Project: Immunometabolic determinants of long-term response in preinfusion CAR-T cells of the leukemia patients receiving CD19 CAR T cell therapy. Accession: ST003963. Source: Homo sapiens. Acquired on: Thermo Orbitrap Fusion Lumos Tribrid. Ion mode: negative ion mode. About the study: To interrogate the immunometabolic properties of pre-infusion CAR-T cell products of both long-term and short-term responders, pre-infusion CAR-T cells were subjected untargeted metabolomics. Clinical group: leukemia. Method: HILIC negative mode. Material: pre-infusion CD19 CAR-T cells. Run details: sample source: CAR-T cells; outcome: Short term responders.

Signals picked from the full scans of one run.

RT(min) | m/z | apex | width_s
0.93 | 183.005 | 7.9e4 | 14
0.93 | 304.066 | 6.1e4 | 2
0.93 | 195.050 | 4.8e4 | 5
0.93 | 126.056 | 4.3e4 | 23
0.93 | 81.296 | 4.1e4 | 2
0.94 | 183.012 | 2.5e5 | 4
0.94 | 295.264 | 2.5e5 | 4
0.94 | 201.683 | 2.1e5 | 7
0.94 | 355.264 | 1.3e5 | 3
0.94 | 319.265 | 1.0e5 | 3
0.94 | 669.165 | 7.9e4 | 3
0.94 | 180.034 | 5.8e4 | 6
0.95 | 201.351 | 2.0e5 | 3
0.95 | 289.087 | 1.9e5 | 3
0.95 | 386.050 | 1.4e5 | 3
0.95 | 178.291 | 1.1e5 | 5
0.95 | 372.275 | 1.1e5 | 5
0.95 | 265.636 | 1.0e5 | 3
0.95 | 199.022 | 8.8e4 | 6
0.95 | 185.046 | 7.4e4 | 5
0.95 | 173.045 | 6.7e4 | 12
0.95 | 182.009 | 5.9e4 | 10
0.95 | 88.988 | 5.7e4 | 6
0.95 | 77.793 | 5.1e4 | 3
0.95 | 77.792 | 5.1e4 | 2
0.96 | 393.374 | 3.1e5 | 5
0.96 | 202.103 | 3.1e5 | 5
0.96 | 323.169 | 3.0e5 | 2
0.96 | 289.999 | 2.8e5 | 258
0.96 | 498.229 | 2.6e5 | 5
0.96 | 201.071 | 2.3e5 | 5
0.96 | 367.358 | 2.0e5 | 5
0.96 | 165.019 | 1.9e5 | 12
0.96 | 267.118 | 1.8e5 | 2
0.96 | 428.338 | 1.5e5 | 4
0.96 | 385.046 | 1.5e5 | 4
0.96 | 89.814 | 1.3e5 | 5
0.96 | 413.197 | 1.3e5 | 4
0.96 | 337.185 | 1.2e5 | 4
0.96 | 361.260 | 1.2e5 | 2
0.96 | 267.233 | 1.1e5 | 4
0.96 | 247.110 | 9.0e4 | 4
0.96 | 152.035 | 8.6e4 | 6
0.96 | 210.999 | 8.4e4 | 14
0.96 | 287.003 | 8.1e4 | 82
0.96 | 141.938 | 8.0e4 | 9
0.96 | 133.002 | 5.5e4 | 11
0.96 | 375.275 | 5.1e4 | 4
0.96 | 71.999 | 4.2e4 | 17
0.96 | 319.016 | 4.1e4 | 7
0.96 | 97.931 | 3.9e4 | 5
0.97 | 246.113 | 3.2e5 | 4
0.97 | 253.217 | 3.1e5 | 3
0.97 | 429.195 | 3.1e5 | 5
0.97 | 139.938 | 3.0e5 | 13
0.97 | 251.096 | 2.9e5 | 2
0.97 | 202.055 | 2.9e5 | 14
0.97 | 195.045 | 2.9e5 | 10
0.97 | 305.216 | 2.7e5 | 2
0.97 | 295.138 | 2.3e5 | 2
0.97 | 213.964 | 1.9e5 | 4
0.97 | 667.534 | 1.7e5 | 4
0.97 | 457.227 | 1.7e5 | 5
0.97 | 289.074 | 1.6e5 | 3
0.97 | 81.972 | 1.5e5 | 6
0.97 | 187.007 | 1.3e5 | 10
0.97 | 111.938 | 1.3e5 | 59
0.97 | 184.938 | 1.2e5 | 6
0.97 | 269.248 | 1.2e5 | 4
0.97 | 273.127 | 1.1e5 | 2
0.97 | 299.202 | 1.1e5 | 3
0.97 | 277.217 | 9.8e4 | 4
0.97 | 257.947 | 9.0e4 | 9
0.97 | 236.096 | 6.9e4 | 3
0.97 | 407.257 | 6.8e4 | 2
0.97 | 149.010 | 6.5e4 | 4
0.97 | 388.021 | 5.9e4 | 4
0.97 | 162.903 | 5.5e4 | 3
0.97 | 144.067 | 4.6e4 | 9
0.97 | 135.971 | 4.3e4 | 9
0.97 | 72.000 | 4.2e4 | 38
0.98 | 160.937 | 2.1e5 | 6
0.98 | 653.303 | 1.0e5 | 5
0.98 | 225.062 | 8.6e4 | 4
0.98 | 113.994 | 7.9e4 | 9
0.98 | 167.037 | 4.0e4 | 6
0.99 | 341.179 | 6.5e4 | 3
0.99 | 327.164 | 6.3e4 | 2
0.99 | 168.030 | 4.9e4 | 18
1.00 | 433.317 | 2.8e5 | 3
1.00 | 295.228 | 1.4e5 | 2
1.00 | 449.174 | 7.2e4 | 3
1.00 | 164.035 | 3.3e4 | 26
1.01 | 144.960 | 3.1e5 | 3
1.01 | 160.938 | 2.0e5 | 2
1.01 | 98.025 | 2.0e5 | 110
1.01 | 202.472 | 1.5e5 | 10
1.01 | 194.907 | 1.5e5 | 6
1.01 | 249.153 | 1.3e5 | 3
1.01 | 196.025 | 9.2e4 | 8
